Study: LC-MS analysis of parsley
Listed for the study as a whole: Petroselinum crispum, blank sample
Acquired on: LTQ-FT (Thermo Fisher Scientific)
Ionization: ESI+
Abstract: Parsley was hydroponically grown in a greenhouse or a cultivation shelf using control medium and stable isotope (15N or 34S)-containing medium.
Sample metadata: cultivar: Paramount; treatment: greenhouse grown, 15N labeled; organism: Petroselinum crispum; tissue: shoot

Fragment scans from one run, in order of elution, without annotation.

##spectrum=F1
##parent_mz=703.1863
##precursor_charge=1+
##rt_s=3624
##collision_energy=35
[491.103:100], [334.855:32], [442.002:30], [671.164:30], [214.905:27], [469.710:18], [280.909:16], [491.211:16], [661.443:15], [217.248:15]

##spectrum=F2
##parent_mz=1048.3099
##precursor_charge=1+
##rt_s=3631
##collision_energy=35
[502.302:100], [613.927:71], [442.012:65], [1019.966:50], [649.607:47], [610.593:47], [310.258:44], [974.634:42], [661.589:41], [618.526:38]

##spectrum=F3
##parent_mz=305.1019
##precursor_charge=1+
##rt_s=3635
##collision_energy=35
[203.034:100]

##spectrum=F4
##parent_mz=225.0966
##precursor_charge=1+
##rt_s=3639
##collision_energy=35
[209.030:100], [179.120:86], [183.962:59], [207.078:51], [207.139:46], [207.066:39], [207.102:36], [179.083:35], [196.107:31], [209.082:26]

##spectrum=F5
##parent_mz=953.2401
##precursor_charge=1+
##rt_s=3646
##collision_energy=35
[442.007:100], [502.283:69], [849.996:66], [429.377:49], [441.913:40], [526.296:34], [552.600:34], [294.353:31], [290.324:31], [272.758:27]

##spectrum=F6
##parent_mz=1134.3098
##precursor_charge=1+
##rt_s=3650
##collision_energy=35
[849.996:100], [502.282:82], [442.008:81], [334.857:75], [920.833:65], [631.331:53], [382.785:41], [525.792:40], [424.334:40], [615.354:38]

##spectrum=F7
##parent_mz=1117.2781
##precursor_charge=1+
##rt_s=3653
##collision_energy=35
[1004.571:100], [850.002:92], [334.861:90], [502.289:68], [1056.126:44], [575.467:44], [502.223:40], [1055.815:39], [670.674:35], [849.509:35]

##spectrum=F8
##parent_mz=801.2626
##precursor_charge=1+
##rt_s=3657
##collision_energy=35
[301.071:100], [442.015:50], [334.859:37], [240.228:32], [454.415:31], [425.016:28], [576.959:25], [469.966:22], [518.945:22], [550.611:20]

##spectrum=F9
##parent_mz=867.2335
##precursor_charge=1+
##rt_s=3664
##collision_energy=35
[789.295:100], [849.997:98], [581.600:96], [613.884:92], [468.289:90], [697.176:76], [736.718:74], [826.658:59], [649.729:57], [451.852:53]

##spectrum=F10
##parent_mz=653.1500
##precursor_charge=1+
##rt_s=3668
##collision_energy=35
[520.118:100], [271.061:51], [272.064:49], [519.115:24], [502.320:11], [566.156:10], [249.956:7], [273.825:6], [368.369:5], [475.474:4]

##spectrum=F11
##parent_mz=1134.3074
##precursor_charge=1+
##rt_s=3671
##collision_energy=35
[442.025:100], [381.057:93], [850.037:80], [334.868:71], [459.853:59], [1112.574:47], [525.755:40], [691.889:37], [479.992:37], [362.263:37]

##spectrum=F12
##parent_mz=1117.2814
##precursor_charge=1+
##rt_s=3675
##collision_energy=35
[850.001:100], [334.857:61], [315.720:61], [502.284:57], [425.008:52], [611.677:48], [1001.757:48], [701.031:45], [611.759:36], [1076.641:35]

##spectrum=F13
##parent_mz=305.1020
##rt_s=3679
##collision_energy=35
[203.034:100]

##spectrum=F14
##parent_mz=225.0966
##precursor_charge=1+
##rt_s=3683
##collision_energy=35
[209.029:100], [183.962:64], [207.078:51], [207.066:37], [207.138:35], [207.042:29], [96.128:23], [197.094:23], [207.102:21], [134.824:19]

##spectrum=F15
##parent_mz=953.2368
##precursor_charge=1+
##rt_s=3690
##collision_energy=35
[381.043:100], [557.545:40], [913.001:39], [380.994:39], [445.679:38], [672.532:35], [650.218:32], [557.275:30], [775.583:30], [890.334:30]

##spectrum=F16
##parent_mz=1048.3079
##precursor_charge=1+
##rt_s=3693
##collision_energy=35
[381.048:100], [442.015:92], [502.288:88], [1004.572:78], [789.299:75], [920.848:72], [334.861:66], [425.018:56], [315.726:51], [795.259:49]

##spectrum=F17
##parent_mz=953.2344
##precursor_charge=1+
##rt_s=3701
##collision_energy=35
[789.330:100], [442.036:84], [334.870:72], [920.877:71], [690.435:46], [920.410:44], [435.823:44], [415.489:41], [394.671:40], [480.314:39]

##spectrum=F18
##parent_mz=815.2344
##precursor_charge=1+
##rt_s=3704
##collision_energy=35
[651.156:100], [442.019:23], [381.039:21], [526.186:14], [315.724:11], [650.582:10], [523.366:9], [315.113:8], [690.459:8], [484.150:8]

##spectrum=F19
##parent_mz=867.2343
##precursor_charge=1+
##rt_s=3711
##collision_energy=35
[442.016:100], [425.014:77], [502.286:69], [334.863:65], [315.727:47], [526.149:45], [736.560:42], [441.838:38], [697.751:37], [301.849:37]

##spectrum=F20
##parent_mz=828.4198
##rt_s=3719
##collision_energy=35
[442.003:100], [334.853:69], [467.013:46], [230.211:36], [635.847:33], [361.376:32], [416.922:32], [638.825:31], [382.226:31], [638.567:31]

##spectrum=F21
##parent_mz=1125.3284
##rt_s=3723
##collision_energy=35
[442.010:100], [920.851:85], [381.041:62], [580.601:46], [920.296:40], [613.984:36], [684.341:35], [618.593:34], [514.622:33], [433.528:33]

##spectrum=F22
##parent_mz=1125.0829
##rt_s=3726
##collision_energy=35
[442.000:100], [668.964:79], [535.998:71], [526.138:65], [743.945:53], [975.159:49], [974.871:48], [552.435:47], [871.432:47], [295.138:45]

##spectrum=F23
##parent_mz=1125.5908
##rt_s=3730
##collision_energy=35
[1004.545:100], [502.276:93], [334.857:92], [381.041:90], [442.007:77], [419.700:64], [920.766:62], [1014.525:55], [387.979:47], [533.900:43]

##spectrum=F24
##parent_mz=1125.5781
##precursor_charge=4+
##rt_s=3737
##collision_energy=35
[1535.830:100], [1987.664:85], [441.994:55], [1535.344:44], [1543.326:43], [502.266:41], [778.830:39], [1994.105:38], [1536.343:35], [1463.240:33]

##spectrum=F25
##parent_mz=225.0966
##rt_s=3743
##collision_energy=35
[209.029:100], [207.078:72], [183.962:71], [207.138:56], [207.101:41], [179.083:41], [86.016:35], [207.065:28], [179.107:28], [67.946:24]

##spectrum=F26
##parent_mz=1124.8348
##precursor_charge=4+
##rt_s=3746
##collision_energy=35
[1534.814:100], [1987.404:79], [1535.340:74], [820.949:69], [1660.358:64], [1154.724:55], [704.725:53], [1851.924:43], [1192.018:42], [1991.010:41]

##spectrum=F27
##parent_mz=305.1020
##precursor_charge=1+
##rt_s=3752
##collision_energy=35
[203.034:100]

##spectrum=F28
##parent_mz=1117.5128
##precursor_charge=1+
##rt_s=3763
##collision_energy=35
[955.472:100], [825.427:95], [987.479:31], [357.151:14], [1093.996:14], [736.197:13], [937.161:12], [537.717:12], [937.437:11], [525.154:10]

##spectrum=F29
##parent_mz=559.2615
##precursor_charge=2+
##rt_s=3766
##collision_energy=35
[381.044:100], [356.458:86], [1004.562:69], [830.356:50], [907.859:49], [398.241:48], [596.858:46], [1012.328:44], [290.797:44], [656.493:43]

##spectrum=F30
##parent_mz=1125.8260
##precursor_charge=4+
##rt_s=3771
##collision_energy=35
[1535.845:100], [1536.341:82], [1536.817:53], [1543.500:52], [714.869:50], [356.458:47], [1991.088:44], [1987.203:43], [657.315:42], [1535.322:41]

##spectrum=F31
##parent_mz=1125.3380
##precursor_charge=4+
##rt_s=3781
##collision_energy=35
[1535.366:100], [1841.618:75], [1535.833:72], [789.300:51], [334.856:44], [1872.160:37], [1534.838:34], [1015.986:30], [1609.783:29], [1612.980:28]

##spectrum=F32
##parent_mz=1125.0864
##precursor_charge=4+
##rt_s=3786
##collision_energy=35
[1987.505:100], [1841.504:95], [526.202:88], [1535.305:84], [381.040:75], [1543.506:72], [789.259:66], [1991.053:65], [1534.750:58], [1535.838:54]

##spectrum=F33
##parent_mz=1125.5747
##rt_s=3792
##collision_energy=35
[334.854:100], [502.278:97], [1024.219:95], [789.285:87], [714.358:82], [775.700:78], [518.714:68], [431.758:44], [348.034:41], [367.998:41]

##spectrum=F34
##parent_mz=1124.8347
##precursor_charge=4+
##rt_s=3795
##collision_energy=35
[1543.573:100], [502.280:83], [1988.290:77], [1987.455:76], [334.855:73], [1991.161:72], [806.695:71], [1682.171:59], [1411.708:57], [506.549:54]

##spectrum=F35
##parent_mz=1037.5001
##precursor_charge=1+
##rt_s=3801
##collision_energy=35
[1019.501:100], [1001.498:50], [381.042:37], [502.284:37], [370.326:22], [1018.676:15], [534.113:14], [800.949:13], [736.097:13], [409.296:13]

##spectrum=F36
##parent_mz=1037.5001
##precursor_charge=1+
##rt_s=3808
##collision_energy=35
[920.837:100], [334.863:83], [989.589:43], [725.530:42], [658.462:41], [459.431:41], [399.465:40], [805.241:39], [736.940:39], [988.559:39]

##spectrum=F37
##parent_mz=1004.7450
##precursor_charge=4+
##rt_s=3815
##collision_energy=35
[1841.617:100], [1987.400:81], [1543.266:59], [1562.021:43], [916.615:33], [367.182:30], [1928.038:30], [749.634:30], [581.825:29], [356.460:25]

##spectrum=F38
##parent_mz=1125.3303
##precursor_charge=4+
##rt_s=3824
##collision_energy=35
[1841.528:100], [1535.848:81], [1004.528:72], [1534.831:56], [356.459:56], [1987.369:55], [502.274:50], [334.856:47], [1994.894:46], [1535.340:41]

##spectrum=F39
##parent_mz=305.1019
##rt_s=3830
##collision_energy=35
[203.034:100]

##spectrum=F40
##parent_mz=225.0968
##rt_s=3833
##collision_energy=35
[209.029:100], [183.962:100], [207.065:86], [207.139:81], [207.042:75], [207.078:75], [207.102:70], [200.775:55], [179.084:53], [83.117:42]

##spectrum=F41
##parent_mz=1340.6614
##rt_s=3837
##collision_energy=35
[381.038:100], [1004.522:94], [1105.298:50], [544.513:42], [1062.541:37], [526.253:33], [409.099:33], [409.141:32], [1061.506:32], [649.570:30]

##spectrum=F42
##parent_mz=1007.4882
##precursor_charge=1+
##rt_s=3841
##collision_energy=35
[989.482:100], [381.023:42], [1004.476:24], [334.841:22], [988.508:21], [505.221:15], [613.374:11], [595.997:10], [990.116:10], [505.342:10]

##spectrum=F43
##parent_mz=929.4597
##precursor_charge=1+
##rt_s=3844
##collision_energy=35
[767.409:100], [677.363:11], [749.401:7], [920.851:5], [334.857:3], [307.760:2], [875.993:2], [749.580:2], [718.262:2], [875.443:2]

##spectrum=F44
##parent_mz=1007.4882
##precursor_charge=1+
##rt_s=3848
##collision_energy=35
[334.851:100], [920.796:86], [493.496:54], [409.156:50], [428.752:45], [788.883:44], [470.865:39], [409.299:37], [552.430:36], [470.780:36]

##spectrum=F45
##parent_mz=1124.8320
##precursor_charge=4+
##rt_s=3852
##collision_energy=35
[1987.396:100], [1543.565:52], [920.856:49], [1004.555:49], [461.055:33], [1509.420:33], [1969.450:32], [1965.302:32], [1411.258:32], [961.095:30]

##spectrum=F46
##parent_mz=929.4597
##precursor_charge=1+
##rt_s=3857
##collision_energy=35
[767.409:100], [768.412:13], [677.363:9], [645.391:7], [749.399:7], [791.407:4], [893.443:4], [875.430:3], [809.426:2], [911.451:2]

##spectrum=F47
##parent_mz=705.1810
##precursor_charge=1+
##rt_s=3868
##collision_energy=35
[334.859:100], [315.728:90], [502.284:89], [230.219:72], [425.015:67], [334.812:53], [394.661:50], [589.480:46], [526.147:46], [650.165:43]

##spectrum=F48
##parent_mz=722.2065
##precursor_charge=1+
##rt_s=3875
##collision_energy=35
[541.137:100], [334.870:23], [487.846:12], [581.635:11], [221.810:11], [649.830:10], [701.107:10], [581.512:9], [701.200:9], [502.313:9]

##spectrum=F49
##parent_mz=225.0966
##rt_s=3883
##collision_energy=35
[207.138:100], [183.962:84], [207.078:83], [209.029:78], [179.082:54], [207.041:45], [207.065:42], [106.856:40], [213.883:38], [84.899:32]

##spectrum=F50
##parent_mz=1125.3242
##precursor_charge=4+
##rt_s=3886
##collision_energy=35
[334.879:100], [1535.323:87], [1270.822:72], [1663.518:69], [356.465:63], [1986.688:57], [1680.656:53], [454.524:52], [1991.960:51], [454.371:48]

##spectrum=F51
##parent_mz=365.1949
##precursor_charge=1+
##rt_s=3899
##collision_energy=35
[347.186:100], [334.868:18], [110.887:9], [277.140:8], [344.330:8], [312.380:7], [104.053:7], [128.019:7], [104.069:7], [208.014:6]

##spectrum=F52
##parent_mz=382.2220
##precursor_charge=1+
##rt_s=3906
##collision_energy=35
[334.863:100], [151.874:72], [282.923:66], [330.108:58], [275.809:54], [97.076:54], [167.831:51], [178.975:46], [129.841:44], [275.860:38]

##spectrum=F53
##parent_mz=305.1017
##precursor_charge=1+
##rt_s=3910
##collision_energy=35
[203.034:100]

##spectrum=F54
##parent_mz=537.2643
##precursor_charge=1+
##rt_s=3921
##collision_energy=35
[373.218:100], [355.207:8], [391.228:4], [372.221:3], [327.212:2], [267.179:1]

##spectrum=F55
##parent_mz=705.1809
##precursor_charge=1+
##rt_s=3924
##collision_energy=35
[306.963:100], [526.184:90], [549.561:73], [479.942:68], [480.267:61], [502.296:61], [349.094:58], [501.860:57], [494.526:56], [624.759:55]

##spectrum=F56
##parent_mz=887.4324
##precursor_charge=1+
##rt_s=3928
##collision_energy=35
[725.383:100], [735.544:39], [558.086:27], [612.769:27], [612.863:24], [296.242:24], [557.354:22], [488.362:22], [272.831:21], [612.350:21]

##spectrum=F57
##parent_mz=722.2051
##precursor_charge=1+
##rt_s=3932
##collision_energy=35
[315.720:100], [334.854:97], [502.276:95], [290.794:70], [385.176:69], [244.965:54], [579.067:46], [579.152:46], [255.153:42], [290.811:41]

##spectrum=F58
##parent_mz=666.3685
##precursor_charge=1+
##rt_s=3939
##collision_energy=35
[502.274:100], [377.449:59], [615.497:43], [615.358:42], [614.884:41], [481.224:40], [625.518:40], [481.330:40], [649.567:38], [372.151:38]

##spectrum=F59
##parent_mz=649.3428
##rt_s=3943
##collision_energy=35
[282.081:100], [315.748:99], [238.792:87], [281.970:86], [484.375:84], [315.764:83], [491.678:80], [483.963:77], [561.735:70], [491.731:69]

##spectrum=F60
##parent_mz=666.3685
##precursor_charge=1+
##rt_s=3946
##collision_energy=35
[455.355:100], [256.246:32], [663.016:31], [455.024:30], [559.627:30], [200.175:29], [530.740:28], [530.522:28], [576.731:26], [420.175:26]

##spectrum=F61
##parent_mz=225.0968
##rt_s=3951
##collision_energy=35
[209.030:100], [207.138:87], [207.079:84], [183.961:70], [207.102:66], [207.042:65], [179.083:64], [195.144:51], [197.094:49], [183.967:49]

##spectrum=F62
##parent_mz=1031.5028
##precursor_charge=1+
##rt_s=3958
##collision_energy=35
[869.460:100], [739.413:89], [901.461:44], [581.610:36], [736.642:33], [526.212:30], [381.036:24], [920.814:23], [562.354:16], [395.031:16]

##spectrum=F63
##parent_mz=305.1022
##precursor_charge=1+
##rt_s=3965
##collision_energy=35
[203.034:100]

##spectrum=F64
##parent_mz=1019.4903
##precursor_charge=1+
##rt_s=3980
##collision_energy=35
[857.441:100], [311.082:47], [858.447:44], [889.456:27], [502.294:26], [526.103:14], [810.046:14], [480.167:13], [460.116:13], [460.425:12]

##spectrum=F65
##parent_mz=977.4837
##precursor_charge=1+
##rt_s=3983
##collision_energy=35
[815.430:100], [667.376:39], [685.396:17], [493.878:12], [521.878:10], [809.004:9], [661.535:9], [613.572:8], [661.160:8], [467.499:8]

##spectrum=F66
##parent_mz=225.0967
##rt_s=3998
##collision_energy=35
[209.029:100], [207.078:73], [207.138:67], [207.041:55], [207.102:53], [197.094:44], [207.066:39], [148.899:38], [68.098:38], [207.092:37]

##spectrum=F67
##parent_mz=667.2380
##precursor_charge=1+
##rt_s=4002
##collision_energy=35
[442.013:100], [502.291:78], [334.859:42], [246.930:34], [602.819:31], [338.002:26], [178.191:26], [279.745:24], [178.210:23], [316.124:22]

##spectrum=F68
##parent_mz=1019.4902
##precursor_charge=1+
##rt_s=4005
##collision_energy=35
[381.053:100], [442.023:89], [334.866:73], [736.674:58], [672.082:54], [518.957:51], [736.799:40], [614.079:40], [380.937:39], [474.940:33]

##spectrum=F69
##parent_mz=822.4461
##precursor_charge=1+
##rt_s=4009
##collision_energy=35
[607.349:100], [736.692:51], [442.022:34], [480.477:19], [463.303:18], [581.654:18], [242.160:18], [669.375:16], [699.646:16], [613.878:16]

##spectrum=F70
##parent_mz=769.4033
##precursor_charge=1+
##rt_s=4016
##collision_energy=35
[736.703:100], [334.872:52], [607.347:42], [394.652:41], [416.055:30], [229.752:30], [464.119:29], [381.065:29], [571.506:26], [613.825:25]

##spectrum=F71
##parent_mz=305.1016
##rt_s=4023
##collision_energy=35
[203.034:100]

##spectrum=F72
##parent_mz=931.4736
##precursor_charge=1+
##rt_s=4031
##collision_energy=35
[769.425:100], [679.379:12], [647.407:11], [751.414:7], [736.700:6], [442.028:5], [502.306:4], [877.440:3], [920.887:3], [436.669:2]

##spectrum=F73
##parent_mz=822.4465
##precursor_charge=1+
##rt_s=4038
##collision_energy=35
[736.675:100], [602.492:60], [381.032:60], [449.752:53], [402.971:46], [409.317:46], [524.482:43], [580.974:42], [255.259:42], [581.550:41]

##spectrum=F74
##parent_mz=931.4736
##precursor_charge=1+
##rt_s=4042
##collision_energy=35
[736.705:100], [770.425:87], [381.061:74], [334.872:60], [442.037:48], [376.259:29], [426.095:28], [480.257:26], [413.112:24], [318.898:24]

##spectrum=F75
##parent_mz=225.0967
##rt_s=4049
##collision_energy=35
[209.029:100], [207.102:96], [207.138:71], [207.079:60], [207.065:52], [197.094:45], [133.942:44], [79.094:36], [99.090:34], [207.042:32]

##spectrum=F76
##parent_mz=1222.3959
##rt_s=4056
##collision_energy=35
[736.694:100], [1105.012:81], [442.021:62], [334.866:51], [850.023:47], [451.450:39], [573.733:34], [736.062:33], [703.554:30], [564.269:26]

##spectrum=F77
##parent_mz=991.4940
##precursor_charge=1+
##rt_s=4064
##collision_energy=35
[829.445:100], [681.394:55], [699.403:12], [811.437:10], [861.457:6], [828.444:4], [663.383:4], [753.410:4], [793.419:3], [973.499:3]

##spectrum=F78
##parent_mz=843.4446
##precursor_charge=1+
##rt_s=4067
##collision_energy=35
[681.394:100], [591.349:29], [559.376:9], [663.385:7], [736.699:3], [680.394:3], [807.439:2], [753.403:2], [705.399:2], [381.047:1]

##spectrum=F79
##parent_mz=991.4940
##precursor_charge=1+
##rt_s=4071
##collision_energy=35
[830.451:100], [682.395:56], [829.445:43], [681.392:35], [812.434:16], [442.011:16], [920.830:8], [831.133:8], [778.885:7], [466.132:7]

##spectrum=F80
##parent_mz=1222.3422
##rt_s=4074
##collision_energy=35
[736.688:100], [1105.012:67], [442.017:49], [334.860:46], [1016.768:26], [1165.841:24], [1016.404:23], [371.364:23], [535.458:23], [1108.826:22]

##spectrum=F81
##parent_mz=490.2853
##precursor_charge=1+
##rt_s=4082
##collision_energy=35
[365.199:100]

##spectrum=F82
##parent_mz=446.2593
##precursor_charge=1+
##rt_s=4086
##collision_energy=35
[321.173:100], [442.013:6], [429.235:4], [200.066:2], [334.867:2], [253.296:2], [217.894:2], [217.904:2], [334.728:2], [158.807:2]

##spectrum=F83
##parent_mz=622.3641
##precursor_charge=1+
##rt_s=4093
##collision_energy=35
[497.279:100], [235.099:7], [191.074:7], [455.231:6], [526.233:4], [613.889:3], [323.152:3], [279.126:3], [442.013:3], [502.278:2]

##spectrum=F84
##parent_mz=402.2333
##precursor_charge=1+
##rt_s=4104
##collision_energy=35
[340.358:100], [334.865:82], [226.927:76], [293.328:68], [346.834:55], [129.013:52], [208.764:52], [346.973:48], [205.929:43], [205.945:41]

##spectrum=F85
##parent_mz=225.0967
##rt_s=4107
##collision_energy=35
[209.029:100], [207.079:81], [183.962:75], [179.084:53], [207.065:47], [75.922:46], [53.971:39], [86.098:38], [165.828:33], [165.793:32]

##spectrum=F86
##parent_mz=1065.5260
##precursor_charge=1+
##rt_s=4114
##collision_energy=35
[442.014:100], [502.292:58], [1004.580:48], [480.182:48], [595.710:47], [1029.503:45], [748.883:40], [442.096:35], [690.478:31], [470.310:30]

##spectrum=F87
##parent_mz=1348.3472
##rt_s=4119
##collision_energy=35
[736.685:100], [442.026:64], [1105.021:55], [920.889:49], [1004.555:43], [935.771:39], [649.989:27], [381.056:27], [862.262:26], [789.125:26]

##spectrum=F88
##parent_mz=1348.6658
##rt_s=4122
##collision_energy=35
[1105.039:100], [381.060:91], [450.495:44], [703.722:39], [690.309:33], [690.751:32], [430.827:31], [480.302:30], [438.390:30], [1175.514:30]

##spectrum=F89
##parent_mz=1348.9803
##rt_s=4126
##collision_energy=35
[1105.012:100], [381.053:57], [425.011:37], [503.750:34], [690.541:33], [849.872:30], [526.282:29], [690.422:28], [650.459:25], [707.473:25]

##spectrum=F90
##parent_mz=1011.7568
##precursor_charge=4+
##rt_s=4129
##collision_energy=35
[1841.646:100], [442.019:100], [850.021:88], [1987.225:86], [356.463:64], [502.283:58], [381.045:56], [448.271:37], [1696.993:34], [411.987:33]

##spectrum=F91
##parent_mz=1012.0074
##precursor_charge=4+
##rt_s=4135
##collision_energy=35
[1105.022:100], [1987.661:62], [1004.597:55], [1543.624:54], [1841.646:54], [334.874:50], [1839.211:38], [1690.099:34], [1890.370:34], [393.157:34]

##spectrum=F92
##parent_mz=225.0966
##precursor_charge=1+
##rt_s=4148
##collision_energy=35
[209.029:100], [195.101:90], [207.078:64], [183.961:64], [165.068:41], [207.102:41], [180.073:33], [207.137:31], [84.099:31], [207.066:29]

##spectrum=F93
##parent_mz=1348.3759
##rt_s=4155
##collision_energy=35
[736.699:100], [381.059:73], [1160.669:49], [1078.151:25], [555.788:25], [502.927:24], [1178.109:23], [650.517:23], [1177.015:23], [525.992:22]

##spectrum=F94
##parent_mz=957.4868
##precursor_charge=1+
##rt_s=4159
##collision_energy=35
[795.439:100], [705.395:12], [673.422:10], [777.429:9], [819.443:4], [921.469:3], [794.444:3], [442.025:2], [381.061:2], [759.415:1]

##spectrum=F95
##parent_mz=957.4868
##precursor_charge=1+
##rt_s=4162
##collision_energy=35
[796.443:100], [795.442:22], [778.429:9], [706.396:8], [674.425:8], [736.712:6], [442.034:5], [922.483:5], [381.061:4], [705.393:3]

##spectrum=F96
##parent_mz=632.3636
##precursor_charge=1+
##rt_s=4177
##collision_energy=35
[435.275:100], [579.318:70], [417.264:10], [442.019:9], [502.288:7], [334.862:6], [232.814:4], [583.038:3], [591.399:3], [298.897:3]

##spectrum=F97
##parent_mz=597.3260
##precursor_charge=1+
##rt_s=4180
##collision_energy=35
[442.046:100], [381.073:89], [433.053:67], [334.885:64], [563.378:55], [288.724:37], [380.991:30], [358.284:30], [403.310:29], [195.179:28]

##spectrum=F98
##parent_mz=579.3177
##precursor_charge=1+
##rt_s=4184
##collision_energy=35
[395.207:100], [435.275:83], [561.308:75], [367.176:58], [339.182:34], [505.277:33], [543.294:31], [451.269:21], [502.308:19], [525.289:18]

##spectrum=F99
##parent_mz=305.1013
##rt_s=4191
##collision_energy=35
[203.034:100]

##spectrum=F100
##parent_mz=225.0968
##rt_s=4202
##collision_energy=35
[183.962:100], [209.029:96], [207.101:63], [207.066:62], [207.138:54], [147.044:48], [126.958:44], [207.079:44], [210.113:33], [123.016:32]
